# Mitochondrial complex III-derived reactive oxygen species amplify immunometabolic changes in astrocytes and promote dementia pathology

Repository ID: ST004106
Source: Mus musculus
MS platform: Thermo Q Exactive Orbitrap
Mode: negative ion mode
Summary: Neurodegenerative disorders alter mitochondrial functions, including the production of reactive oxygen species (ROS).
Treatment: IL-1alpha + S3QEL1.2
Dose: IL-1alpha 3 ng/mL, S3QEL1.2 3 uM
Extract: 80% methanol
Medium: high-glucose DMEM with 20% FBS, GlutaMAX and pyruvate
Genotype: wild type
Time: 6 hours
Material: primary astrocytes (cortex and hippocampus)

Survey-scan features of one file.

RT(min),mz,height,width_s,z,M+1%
2.31,171.139,9.2e5,12,1,10
2.39,155.002,4.8e5,198,-,-
2.41,157.123,1.6e6,6,1,10
2.64,143.108,1.0e6,18,1,8
2.64,498.289,6.5e5,20,1,30
2.66,187.007,2.7e6,10,1,7
2.83,141.017,2.2e6,77,-,-
2.90,242.176,6.9e5,5,1,12
2.90,129.092,5.9e5,7,1,7
2.99,146.966,1.4e6,8,-,-
3.01,141.017,2.5e6,9,-,-
3.14,172.991,5.1e5,15,1,7
3.16,112.986,1.8e7,19,1,2
3.16,141.017,2.5e6,16,-,-
3.37,141.017,2.4e6,5,-,-
3.39,129.056,3.4e6,41,1,7
3.43,141.017,2.5e6,8,-,-
3.91,141.017,2.6e6,25,-,-
4.00,141.017,2.5e6,5,-,-
4.00,168.066,1.3e6,7,-,-
4.18,168.066,3.0e6,17,1,9
4.45,353.049,1.5e7,20,1,21
4.47,115.040,7.9e5,23,1,6
4.60,263.044,4.7e5,17,1,12
4.71,111.020,1.5e6,17,1,5
4.82,192.066,8.6e5,17,1,10
4.98,141.017,3.1e6,59,-,-
5.13,209.045,5.8e5,15,1,11
5.20,190.054,4.7e5,13,-,-
5.29,178.051,3.8e6,15,1,10
5.38,112.999,5.6e5,153,-,-
5.47,198.088,6.3e5,15,1,9
5.62,146.966,1.1e6,5,-,-
5.73,112.052,3.9e6,13,1,5
5.75,117.056,5.8e5,16,1,5
6.04,243.062,5.8e5,16,1,10
6.22,141.017,4.0e6,86,-,-
6.35,135.031,2.4e6,15,1,5
6.46,283.028,6.1e5,67,-,-
6.48,112.999,6.2e5,54,-,-
6.50,146.966,8.7e5,5,-,-
6.63,192.033,7.2e6,12,1,7
6.63,114.056,6.3e5,14,1,5
6.67,87.009,2.6e6,5,-,-
6.67,103.040,1.3e6,13,1,5
6.69,179.035,2.0e6,12,1,11
6.71,164.071,6.6e7,13,1,10
6.71,119.035,2.5e6,297,-,-
6.71,147.045,1.2e6,13,1,10
6.71,246.074,7.7e5,17,-,-
6.71,306.083,7.5e5,17,1,21
6.73,146.966,6.6e5,25,-,-
6.75,87.009,8.0e6,5,-,-
6.77,124.040,5.8e5,15,-,-
6.79,155.002,4.9e5,72,1,4
6.89,87.009,1.6e7,17,1,3
6.93,130.083,6.9e5,13,-,-
6.95,155.002,5.1e5,10,-,-
6.97,130.087,1.1e8,14,1,0
6.97,131.090,7.6e6,14,1,2
6.99,132.012,2.0e6,13,1,4
7.03,124.040,6.5e5,10,-,-
7.05,165.076,5.6e5,11,-,-
7.11,254.080,9.8e5,15,-,-
7.13,437.213,6.4e5,11,1,23
7.15,218.103,2.0e7,16,1,10
7.15,281.099,1.1e6,16,1,11
7.15,300.106,5.2e5,12,1,13
7.15,88.004,4.8e5,13,-,-
7.17,155.002,5.5e5,11,-,-
7.26,112.999,7.8e5,46,-,-
7.26,88.004,4.8e5,7,-,-
7.30,196.072,9.2e5,12,1,8
7.30,124.040,6.7e5,12,1,9
7.32,130.087,9.4e7,15,-,-
7.34,272.099,1.0e6,18,1,17
7.34,212.090,9.3e5,17,-,-
7.36,130.051,5.6e5,16,1,5
7.48,87.009,2.0e6,8,-,-
7.48,166.018,1.4e6,11,1,5
7.48,144.066,9.2e5,14,1,6
7.48,121.050,6.8e5,14,1,5
7.50,181.072,1.1e6,15,1,7
7.50,190.018,5.2e5,18,1,7
7.52,283.028,6.6e5,110,1,16
7.54,201.025,4.8e6,238,1,10
7.63,181.050,1.2e6,15,1,10
7.63,142.051,4.7e5,31,1,7
7.65,155.002,5.6e5,30,-,-
7.67,103.040,1.3e6,16,1,5
7.69,203.082,8.7e6,16,1,13
7.69,285.085,6.4e5,16,1,15
7.73,155.002,5.9e5,9,-,-
7.75,148.044,1.3e7,11,1,6
7.75,89.024,1.9e6,42,-,-
7.75,290.055,5.3e5,14,-,-
7.75,230.046,5.2e5,18,1,8
7.80,160.061,5.9e5,11,1,7
7.84,141.017,5.1e6,152,-,-
7.84,164.071,3.9e6,5,1,8
